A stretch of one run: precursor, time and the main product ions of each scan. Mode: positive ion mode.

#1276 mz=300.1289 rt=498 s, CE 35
peakList:
  284.0505: 2
  282.8625: 83
  282.2402: 30
  281.0493: 2
  269.9836: 1
  253.9754: 1
  121.1377: 100

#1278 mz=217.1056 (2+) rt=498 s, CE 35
peakList:
  370.2206: 6
  304.2497: 40
  286.1998: 5
  268.2075: 2
  209.5223: 1
  208.6387: 100
  199.9996: 1
  199.0997: 4
  196.4302: 1
  189.0309: 2
  185.6336: 32
  176.0198: 3
  175.1109: 10
  173.1732: 1
  170.9293: 1
  155.1132: 1
  152.7252: 30
  144.1909: 2
  129.9971: 44
  105.1777: 3
  89.0985: 2
  84.2038: 4

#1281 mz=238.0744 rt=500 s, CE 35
peakList:
  222.9007: 29
  221.0544: 2
  220.0560: 100
  203.1463: 2
  202.0896: 23
  192.1743: 1
  180.1410: 3
  176.0961: 2
  162.1510: 1
  120.1511: 2

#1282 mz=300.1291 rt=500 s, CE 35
peakList:
  285.0826: 2
  282.8312: 87
  282.0527: 27
  279.0683: 1
  270.0803: 2
  258.8864: 2
  254.1726: 1
  227.0919: 1
  121.0567: 100
  103.0561: 16

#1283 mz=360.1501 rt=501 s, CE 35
peakList:
  350.6647: 3
  342.8231: 61
  342.0840: 29
  332.0992: 1
  324.8239: 100
  323.8157: 14
  322.8832: 2
  318.9098: 1
  315.9042: 3
  306.8624: 10
  304.0307: 3
  288.9376: 14
  288.2822: 3
  278.8480: 2
  276.7573: 3
  276.0191: 3
  272.0912: 2
  198.0218: 6
  179.9917: 5
  163.0683: 2
  145.1509: 2
  127.0170: 3

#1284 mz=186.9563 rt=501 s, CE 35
peakList:
  169.1385: 4
  163.9545: 11
  159.0802: 1
  145.9569: 100
  142.9401: 26
  141.0134: 4
  136.0789: 1
  128.9843: 9
  124.9775: 23
  115.0702: 29
  98.9895: 1
  97.0294: 16
  88.1224: 2

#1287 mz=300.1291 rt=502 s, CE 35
peakList:
  282.9352: 88
  282.0718: 30
  269.9737: 2
  259.0452: 2
  121.0372: 100
  103.0940: 19

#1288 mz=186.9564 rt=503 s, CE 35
peakList:
  169.1436: 9
  168.1569: 2
  163.9479: 11
  159.0129: 2
  158.0401: 2
  145.9535: 100
  143.0449: 20
  141.0824: 7
  136.1439: 2
  129.0268: 9
  127.1556: 2
  124.9972: 24
  115.0282: 29
  97.0824: 16
  88.0296: 6

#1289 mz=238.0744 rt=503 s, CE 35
peakList:
  222.9750: 10
  221.0204: 4
  220.0493: 100
  203.0715: 2
  202.1414: 26
  197.1248: 1
  180.1186: 2
  176.1047: 2
  162.1013: 1
  120.0773: 2

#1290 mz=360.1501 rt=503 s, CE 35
peakList:
  350.6591: 12
  347.9426: 3
  342.8548: 83
  342.0641: 36
  331.9987: 2
  324.7862: 100
  323.7818: 19
  322.2940: 2
  316.1607: 3
  314.2835: 3
  300.0620: 4
  297.1523: 2
  289.0703: 18
  276.8105: 4
  275.8564: 3
  274.0724: 2
  270.7852: 4
  257.9586: 2
  222.7865: 2
  198.0280: 4
  180.1495: 5
  162.9599: 4

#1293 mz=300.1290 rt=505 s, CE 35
peakList:
  282.6999: 100
  281.7083: 9
  269.7416: 2
  259.2268: 1
  121.1018: 96

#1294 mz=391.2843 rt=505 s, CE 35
peakList:
  373.1515: 2
  278.9590: 25
  278.2948: 2
  167.0703: 19
  149.0416: 100

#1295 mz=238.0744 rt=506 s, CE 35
peakList:
  222.9510: 14
  222.0746: 2
  221.0789: 3
  220.0363: 100
  203.0355: 3
  202.0350: 25
  197.0595: 1
  192.0557: 1
  180.0439: 3
  176.0245: 1
  162.0013: 1

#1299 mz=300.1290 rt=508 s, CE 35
peakList:
  284.8316: 1
  282.9217: 97
  281.9791: 24
  259.0111: 2
  254.0518: 1
  121.1086: 100

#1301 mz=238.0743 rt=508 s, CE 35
peakList:
  222.9430: 16
  222.1759: 4
  221.0348: 4
  219.9911: 100
  202.9660: 2
  202.1049: 24
  196.9979: 1
  192.1178: 1
  180.0114: 3
  162.1926: 1
  120.0451: 2

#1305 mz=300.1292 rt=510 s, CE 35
peakList:
  285.0472: 1
  284.2645: 1
  282.9030: 89
  282.1360: 25
  281.1842: 5
  259.0286: 1
  255.9211: 1
  253.7994: 2
  121.0046: 100

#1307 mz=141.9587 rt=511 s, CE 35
peakList:
  124.1482: 1
  114.0166: 10
  98.0484: 100

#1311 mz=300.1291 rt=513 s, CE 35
peakList:
  288.0790: 1
  282.7948: 98
  282.0458: 15
  270.0166: 1
  258.9539: 2
  253.9185: 2
  244.1085: 1
  138.0686: 1
  121.0369: 100
  103.0818: 15

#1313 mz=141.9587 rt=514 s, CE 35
peakList:
  124.0582: 2
  114.1128: 11
  98.0234: 100

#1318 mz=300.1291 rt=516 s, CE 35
peakList:
  285.0297: 2
  284.1552: 3
  282.9285: 99
  282.2511: 22
  270.0357: 1
  265.0030: 1
  258.9985: 2
  254.0471: 1
  121.0361: 100
  103.1209: 16

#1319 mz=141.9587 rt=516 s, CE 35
peakList:
  124.1558: 2
  113.9918: 12
  98.0270: 100

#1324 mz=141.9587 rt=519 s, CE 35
peakList:
  113.9996: 11
  98.0166: 100

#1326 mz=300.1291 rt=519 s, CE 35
peakList:
  285.3082: 2
  284.0266: 1
  282.7469: 100
  281.7546: 10
  270.1549: 2
  264.8918: 2
  254.1937: 1
  244.1415: 1
  211.2165: 1
  120.9943: 91

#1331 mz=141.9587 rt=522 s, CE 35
peakList:
  124.2088: 1
  123.2888: 2
  121.5096: 1
  114.0862: 11
  98.0238: 100

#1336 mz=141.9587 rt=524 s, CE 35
peakList:
  114.0359: 12
  98.0256: 100

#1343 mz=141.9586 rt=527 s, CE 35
peakList:
  124.1758: 2
  123.0934: 1
  113.9444: 10
  98.0481: 100

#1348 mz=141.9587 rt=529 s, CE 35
peakList:
  124.1660: 1
  123.1268: 1
  114.1076: 11
  98.0013: 100

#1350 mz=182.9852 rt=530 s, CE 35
peakList:
  165.0978: 3
  159.9258: 2
  155.1220: 2
  141.9803: 100
  139.1086: 5
  138.0528: 1
  123.1334: 2

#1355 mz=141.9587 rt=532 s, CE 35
peakList:
  122.9769: 1
  114.0241: 10
  98.0346: 100

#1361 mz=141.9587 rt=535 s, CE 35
peakList:
  114.0360: 11
  98.0395: 100

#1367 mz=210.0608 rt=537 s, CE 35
peakList:
  194.0261: 10
  193.0395: 100
  174.9804: 10
  169.0792: 2

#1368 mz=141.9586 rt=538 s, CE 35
peakList:
  124.1647: 2
  114.0293: 10
  98.0352: 100

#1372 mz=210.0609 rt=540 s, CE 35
peakList:
  194.1289: 6
  192.9300: 100
  174.9382: 9

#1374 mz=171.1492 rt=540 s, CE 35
peakList:
  162.1701: 2
  156.1113: 6
  153.1413: 100
  151.0518: 2
  150.1763: 10
  141.0201: 2
  139.1558: 12
  130.1114: 12
  128.1094: 7
  125.1474: 22
  113.0275: 3
  102.1121: 1
  93.0894: 3
  91.0899: 3
  80.9404: 1

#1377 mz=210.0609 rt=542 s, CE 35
peakList:
  194.0997: 4
  192.9485: 100
  192.0931: 11
  175.0807: 6

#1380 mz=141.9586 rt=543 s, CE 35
peakList:
  124.1575: 2
  114.0182: 10
  98.0267: 100

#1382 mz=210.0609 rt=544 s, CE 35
peakList:
  195.0935: 3
  194.0117: 4
  193.0326: 100
  191.0885: 15
  174.9761: 10

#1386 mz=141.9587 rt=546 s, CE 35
peakList:
  124.1435: 2
  114.1048: 10
  98.0063: 100

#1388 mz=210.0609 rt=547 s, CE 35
peakList:
  195.0492: 2
  193.9159: 3
  192.8417: 100
  191.0786: 9
  174.9719: 7

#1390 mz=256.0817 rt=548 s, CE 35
peakList:
  237.8005: 6
  220.9443: 4
  193.9912: 1
  155.1404: 1
  124.1250: 100

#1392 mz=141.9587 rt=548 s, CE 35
peakList:
  124.1132: 1
  123.1609: 1
  114.0208: 12
  112.9207: 1
  98.0259: 100

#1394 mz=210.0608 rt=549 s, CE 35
peakList:
  195.0230: 2
  194.0351: 3
  192.9725: 100
  192.0816: 17
  191.0771: 13
  175.0090: 8

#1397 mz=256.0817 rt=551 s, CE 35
peakList:
  239.1391: 1
  238.0986: 6
  221.0989: 4
  194.0395: 3
  155.1340: 2
  124.0597: 100

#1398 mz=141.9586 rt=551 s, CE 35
peakList:
  124.1667: 2
  123.0606: 1
  113.9624: 12
  98.0620: 100

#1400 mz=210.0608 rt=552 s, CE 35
peakList:
  195.0571: 2
  194.0171: 5
  192.9531: 100
  192.2034: 25
  191.0655: 16
  175.0006: 8

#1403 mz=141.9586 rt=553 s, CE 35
peakList:
  114.0924: 9
  98.0638: 100

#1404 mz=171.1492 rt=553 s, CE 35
peakList:
  165.9939: 2
  156.0248: 7
  153.1604: 100
  150.0533: 9
  148.9201: 4
  148.1666: 2
  147.1031: 3
  143.1702: 14
  141.1823: 6
  139.0787: 6
  135.1547: 23
  130.0708: 33
  129.0875: 7
  127.0720: 5
  126.0287: 2
  125.0937: 10
  115.1225: 1
  107.1292: 1
  101.1045: 10
  99.1291: 4
  91.1233: 1

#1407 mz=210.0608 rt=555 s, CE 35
peakList:
  194.0752: 5
  192.8337: 100
  174.9822: 7

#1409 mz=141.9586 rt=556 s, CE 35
peakList:
  114.0544: 12
  100.1346: 1
  98.0385: 100

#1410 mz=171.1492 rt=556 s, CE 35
peakList:
  158.9012: 3
  156.9110: 1
  156.1579: 4
  153.1989: 100
  143.1304: 19
  141.0755: 5
  139.1127: 7
  130.1177: 12
  129.0109: 5
  127.0191: 7
  125.1681: 4
  115.0852: 2
  113.0792: 2
  58.9260: 1

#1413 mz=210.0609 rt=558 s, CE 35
peakList:
  194.1144: 9
  192.9650: 100
  192.1960: 25
  175.0109: 8
  169.0631: 1

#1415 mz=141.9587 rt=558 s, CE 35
peakList:
  124.1603: 2
  123.1236: 2
  114.0912: 10
  98.0405: 100

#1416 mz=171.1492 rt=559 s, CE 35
peakList:
  153.1396: 12
  130.1145: 3
  125.1009: 1
  89.1251: 100

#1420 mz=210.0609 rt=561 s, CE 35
peakList:
  194.0505: 12
  192.9262: 100
  175.0342: 9
  168.9491: 2

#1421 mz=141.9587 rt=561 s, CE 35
peakList:
  124.1588: 2
  114.0611: 10
  98.0182: 100

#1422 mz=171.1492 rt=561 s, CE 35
peakList:
  160.0770: 1
  159.0023: 4
  156.1315: 7
  154.1601: 4
  153.1404: 100
  150.0336: 9
  148.0730: 2
  144.9389: 1
  143.1226: 8
  141.0624: 21
  139.0745: 9
  130.0270: 20
  128.0551: 2
  112.0283: 2
  109.0891: 16
  101.1344: 17
  99.0600: 7
  93.0409: 4
  91.0372: 1

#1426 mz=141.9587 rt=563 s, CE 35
peakList:
  114.0987: 9
  98.0187: 100

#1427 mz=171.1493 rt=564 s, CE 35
peakList:
  161.1555: 2
  158.8836: 4
  157.0831: 3
  156.1288: 4
  154.1297: 1
  153.1507: 100
  151.1361: 5
  150.1750: 6
  149.1370: 2
  141.0142: 9
  135.1516: 26
  125.0159: 7
  112.9162: 11
  110.9791: 6
  107.1409: 5
  98.1307: 2
  93.1221: 4
  92.0123: 3
  81.0481: 7

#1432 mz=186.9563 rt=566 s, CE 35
peakList:
  169.0344: 6
  163.9512: 11
  158.1097: 1
  145.9363: 100
  142.9833: 27
  142.0861: 3
  141.1031: 6
  135.9216: 2
  129.0435: 11
  125.0574: 23
  115.0507: 29
  96.9854: 14

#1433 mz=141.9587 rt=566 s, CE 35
peakList:
  113.9989: 10
  101.1164: 1
  98.0230: 100

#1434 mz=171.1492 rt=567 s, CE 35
peakList:
  153.1566: 11
  143.1000: 2
  130.0708: 3
  129.0540: 2
  89.1179: 100
  72.0817: 19

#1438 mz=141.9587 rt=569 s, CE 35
peakList:
  124.1555: 1
  123.1227: 2
  114.0717: 11
  98.0155: 100

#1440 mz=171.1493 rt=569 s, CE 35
peakList:
  156.0728: 3
  154.0372: 4
  153.1262: 100
  150.0940: 1
  148.0134: 1
  143.1502: 15
  141.0495: 1
  139.1223: 6
  131.0398: 3
  130.1466: 22
  129.1716: 8
  125.1479: 8
  115.1404: 4
  112.9966: 1
  101.0484: 9
  99.1196: 1
  92.9609: 4
  89.9473: 3

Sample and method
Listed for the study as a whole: Physcomitrium patens, blank sample
Mass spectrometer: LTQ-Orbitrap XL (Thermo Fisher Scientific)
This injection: tissue: gametophore; strain: Gransden; treatment: control
Project: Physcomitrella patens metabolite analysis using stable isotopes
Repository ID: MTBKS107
